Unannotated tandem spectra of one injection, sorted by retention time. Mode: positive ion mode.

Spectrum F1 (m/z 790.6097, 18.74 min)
184.0399 / 40%
524.4198 / 7%
591.5179 / 2%
605.6620 / 14%
649.5923 / 16%
732.5602 / 100%

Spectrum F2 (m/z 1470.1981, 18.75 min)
720.7147 / 2%
732.5131 / 92%
733.6198 / 2%
737.0424 / 2%
738.5697 / 67%
746.4955 / 10%
752.6831 / 3%
914.6910 / 15%
915.5714 / 100%
916.6615 / 2%

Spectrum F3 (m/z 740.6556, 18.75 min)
184.0766 / 100%
185.0763 / 33%
186.0609 / 10%
599.5511 / 10%
722.6803 / 19%

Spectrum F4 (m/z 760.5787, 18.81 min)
146.9826 / 3%
184.0744 / 100%
185.0779 / 23%
186.0787 / 9%
577.5662 / 19%
701.5592 / 7%

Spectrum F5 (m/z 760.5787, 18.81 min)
184.0357 / 67%
185.0506 / 18%
186.1185 / 6%
577.5964 / 4%
700.9373 / 9%
701.5828 / 100%

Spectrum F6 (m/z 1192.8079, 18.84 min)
259.1605 / 8%
731.4781 / 7%
745.2592 / 8%
785.5708 / 9%
787.6962 / 8%
801.4323 / 9%
839.1885 / 21%
841.6723 / 28%
843.6094 / 12%
897.6221 / 33%
899.7762 / 21%
950.8897 / 8%
951.5784 / 13%
989.6501 / 43%
1005.4819 / 9%
1006.5589 / 51%
1007.5872 / 81%
1045.6876 / 75%
1060.5974 / 10%
1061.7522 / 24%
1062.6262 / 22%
1063.5706 / 100%
1101.8212 / 45%
1117.3835 / 19%
1118.5582 / 53%
1119.5598 / 92%
1136.8567 / 8%
1157.8579 / 18%

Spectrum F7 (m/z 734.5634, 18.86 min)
184.0806 / 100%
185.0412 / 30%
186.0289 / 14%
350.2579 / 3%
482.3833 / 5%

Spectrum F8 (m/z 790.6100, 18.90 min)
184.0610 / 8%
604.9094 / 2%
605.6001 / 18%
649.5357 / 100%
650.1824 / 3%
731.6346 / 4%
732.6583 / 16%

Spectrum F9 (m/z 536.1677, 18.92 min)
91.0578 / 5%
149.0457 / 43%
167.0563 / 24%
221.0855 / 8%
223.0648 / 10%
225.0441 / 5%
239.0963 / 8%
281.0525 / 36%
299.0632 / 100%
326.9670 / 3%
341.0193 / 5%
344.9781 / 26%
355.0715 / 3%
359.0302 / 16%
415.0387 / 32%

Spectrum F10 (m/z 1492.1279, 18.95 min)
731.9352 / 6%
732.6149 / 55%
733.5972 / 93%
734.5674 / 44%
746.5992 / 5%
747.6965 / 11%
748.6189 / 7%
758.5933 / 65%
759.6095 / 100%
760.6096 / 65%
772.6367 / 8%
773.6949 / 15%
774.6129 / 10%
915.8567 / 2%
916.7000 / 8%
917.6296 / 3%
941.7771 / 4%
942.8290 / 6%
943.6914 / 4%
1433.1149 / 11%

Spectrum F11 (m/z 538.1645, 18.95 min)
91.0578 / 7%
149.0457 / 59%
150.0450 / 10%
151.0423 / 18%
167.0564 / 34%
169.0528 / 7%
221.0850 / 8%
223.0646 / 9%
223.0836 / 5%
225.0623 / 6%
239.0961 / 7%
281.0525 / 29%
282.0532 / 15%
283.0500 / 37%
299.0631 / 85%
300.0640 / 38%
301.0609 / 100%
343.0173 / 8%
344.9774 / 10%
345.9783 / 9%
346.9759 / 24%
359.0310 / 8%
360.0309 / 7%
361.0282 / 22%
415.0386 / 12%
416.0395 / 13%
417.0370 / 76%
505.1076 / 6%

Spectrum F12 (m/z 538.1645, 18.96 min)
281.0486 / 15%
282.0653 / 8%
283.0222 / 20%
505.0376 / 54%
519.8329 / 6%
521.0939 / 100%

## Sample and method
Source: Homo sapiens
Mass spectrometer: LTQ Orbitrap Velos
Time: 48 h
Material: cells
Strain: HEK293T
Treatment: viral protein NSP2 plasmid
Project: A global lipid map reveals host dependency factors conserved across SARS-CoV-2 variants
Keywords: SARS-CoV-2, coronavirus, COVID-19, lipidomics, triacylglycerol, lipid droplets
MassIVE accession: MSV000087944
